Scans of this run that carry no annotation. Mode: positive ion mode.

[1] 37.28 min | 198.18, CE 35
69.08: 7
74.23: 14
80.88: 24
83.01: 55
84.96: 13
87.97: 5
94.95: 41
97.02: 100
99.91: 59
107.22: 15
111.06: 7
114.14: 20
120.86: 25
125.23: 24
126.11: 4
128.06: 22
135.00: 14
137.19: 10
138.77: 5
140.17: 22
142.06: 12
156.10: 15
156.98: 12
157.89: 5
162.12: 4
176.97: 7
177.86: 16
179.95: 22
181.06: 17

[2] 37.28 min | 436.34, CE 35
209.07: 4
260.51: 3
284.82: 2
370.17: 2
391.16: 100
417.94: 5

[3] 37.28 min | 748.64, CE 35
248.70: 24
730.18: 100

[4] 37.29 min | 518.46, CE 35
162.05: 48
193.11: 20
310.58: 100
381.69: 23
394.18: 17

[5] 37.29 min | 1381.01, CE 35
1306.07: 100

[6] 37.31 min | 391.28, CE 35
148.85: 75
150.03: 59
167.05: 6
167.86: 32
259.62: 4
260.83: 20
261.51: 35
279.13: 20
280.10: 100
302.52: 7
320.24: 12
345.92: 8
347.09: 17
350.74: 8
363.90: 13
365.09: 13
373.96: 20

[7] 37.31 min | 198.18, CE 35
57.85: 8
66.91: 8
68.87: 41
70.87: 19
71.90: 11
78.93: 3
81.10: 22
82.99: 44
84.90: 11
85.71: 12
93.01: 58
95.03: 32
96.99: 100
97.99: 5
100.12: 12
107.01: 58
108.97: 10
111.09: 17
114.01: 21
121.05: 78
123.21: 6
124.34: 4
125.08: 22
128.08: 57
133.08: 5
135.08: 30
139.06: 23
153.97: 14
156.10: 16
156.93: 30
161.16: 5
170.02: 5
180.12: 41
197.81: 18

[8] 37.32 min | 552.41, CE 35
175.94: 63
204.87: 7
270.51: 34
508.80: 22
532.15: 24
533.77: 100
534.55: 42
535.34: 31

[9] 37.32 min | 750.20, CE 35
488.46: 100

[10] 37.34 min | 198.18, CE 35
57.10: 5
69.00: 79
70.74: 20
72.02: 21
80.88: 24
82.98: 100
84.81: 2
92.95: 25
94.90: 31
97.01: 64
99.18: 11
99.78: 16
107.01: 56
109.06: 33
110.15: 4
110.84: 12
114.04: 37
121.09: 43
122.56: 24
124.12: 4
125.28: 5
128.23: 30
134.29: 4
135.19: 33
136.98: 6
139.07: 29
140.21: 8
142.31: 10
156.78: 24
161.11: 7
163.11: 31
167.06: 6
171.16: 5
180.10: 13
181.13: 16
197.92: 6

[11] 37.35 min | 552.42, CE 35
313.14: 18
342.85: 13
488.03: 11
496.21: 22
505.59: 7
511.22: 15
516.22: 18
533.81: 32
534.84: 6
535.46: 100
544.04: 18
544.99: 31

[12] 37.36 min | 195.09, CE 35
88.97: 31
121.07: 4
127.24: 7
132.99: 15
138.01: 100
150.98: 3
152.91: 3
153.75: 20
154.57: 6
177.06: 8
181.33: 10

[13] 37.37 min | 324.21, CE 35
212.18: 2
268.26: 100

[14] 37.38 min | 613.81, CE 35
438.28: 34
544.23: 100
549.81: 57
613.62: 25

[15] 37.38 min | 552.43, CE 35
161.20: 66
400.25: 38
453.84: 24
470.21: 9
504.08: 46
529.09: 26
534.32: 31
535.42: 100

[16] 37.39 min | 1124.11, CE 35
686.62: 100

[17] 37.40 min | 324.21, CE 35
212.18: 4
268.16: 100

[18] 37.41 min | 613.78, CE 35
174.59: 43
318.60: 36
329.43: 36
473.16: 100
578.01: 67

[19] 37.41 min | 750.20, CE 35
693.87: 100
703.97: 10
731.87: 17
732.77: 10

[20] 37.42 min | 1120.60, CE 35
653.98: 25
878.21: 100
990.40: 52
1097.39: 28
1113.48: 57

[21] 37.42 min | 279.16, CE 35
131.06: 6
148.96: 22
163.23: 3
166.93: 21
188.24: 6
204.87: 100
218.97: 2
221.34: 6
237.00: 2
238.04: 3
242.99: 7
261.12: 8

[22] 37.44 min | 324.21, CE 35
212.15: 3
268.21: 100

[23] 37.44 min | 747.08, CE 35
375.56: 16
449.28: 100
681.37: 32
704.09: 40
738.37: 48

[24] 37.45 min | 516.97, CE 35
352.06: 98
453.93: 100
457.81: 45
499.16: 43

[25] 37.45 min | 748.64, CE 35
644.94: 33
694.64: 13
708.56: 46
713.36: 16
722.17: 25
724.93: 100
730.17: 61

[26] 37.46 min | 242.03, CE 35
97.89: 4
109.07: 2
200.70: 100
201.42: 4
210.03: 24
213.74: 3
218.96: 3
224.11: 23
225.07: 9

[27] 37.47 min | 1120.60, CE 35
337.00: 100
640.31: 28
1038.28: 96

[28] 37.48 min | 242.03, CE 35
195.98: 13
197.11: 9
200.90: 100
223.80: 5
228.66: 8

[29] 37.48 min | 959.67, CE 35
543.32: 74
723.00: 30
894.81: 100
921.87: 44
930.47: 33

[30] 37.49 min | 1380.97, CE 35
1090.67: 100
1258.59: 30

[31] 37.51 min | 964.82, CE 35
727.87: 100
782.83: 30
945.67: 77

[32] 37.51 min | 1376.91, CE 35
1089.74: 100

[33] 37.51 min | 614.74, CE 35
612.46: 100

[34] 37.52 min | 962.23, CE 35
329.74: 22
878.67: 100
944.11: 93

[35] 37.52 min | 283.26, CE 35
95.14: 6
106.90: 5
114.91: 6
120.58: 5
123.14: 2
132.51: 11
133.13: 9
135.19: 8
143.11: 3
149.13: 7
151.03: 9
152.52: 4
163.19: 9
177.11: 15
184.99: 3
189.22: 2
191.10: 20
193.18: 3
207.03: 7
213.08: 9
221.24: 7
225.36: 5
234.20: 3
237.19: 6
239.09: 8
242.09: 8
247.23: 58
259.81: 4
265.28: 100

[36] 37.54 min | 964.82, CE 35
903.26: 100
946.73: 36
964.52: 36

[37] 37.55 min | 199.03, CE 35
69.11: 11
69.95: 3
70.96: 3
73.99: 3
79.00: 19
80.99: 14
83.01: 7
85.14: 5
85.99: 14
93.12: 19
95.20: 8
96.91: 16
98.94: 10
100.03: 8
100.98: 3
101.85: 4
107.16: 5
110.09: 2
111.06: 21
111.95: 6
113.80: 18
121.10: 15
123.05: 3
127.19: 14
135.02: 13
136.18: 9
138.19: 6
139.35: 5
141.97: 3
153.31: 9
157.95: 100
163.01: 4
168.96: 4
181.06: 32
182.31: 3
183.89: 3

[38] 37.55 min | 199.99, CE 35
81.09: 4
109.89: 3
114.14: 3
126.17: 3
139.23: 5
157.80: 5
158.93: 100
176.85: 5
181.97: 3

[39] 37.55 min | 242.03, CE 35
140.88: 4
167.19: 7
184.04: 4
199.94: 5
200.88: 100
205.20: 9
224.12: 28
225.38: 6
232.97: 10

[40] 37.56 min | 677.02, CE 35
377.17: 100
424.96: 18
531.07: 16
606.56: 15

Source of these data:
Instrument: LTQ-FT (Thermo Fisher Scientific)
Sample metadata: blank injection
Project: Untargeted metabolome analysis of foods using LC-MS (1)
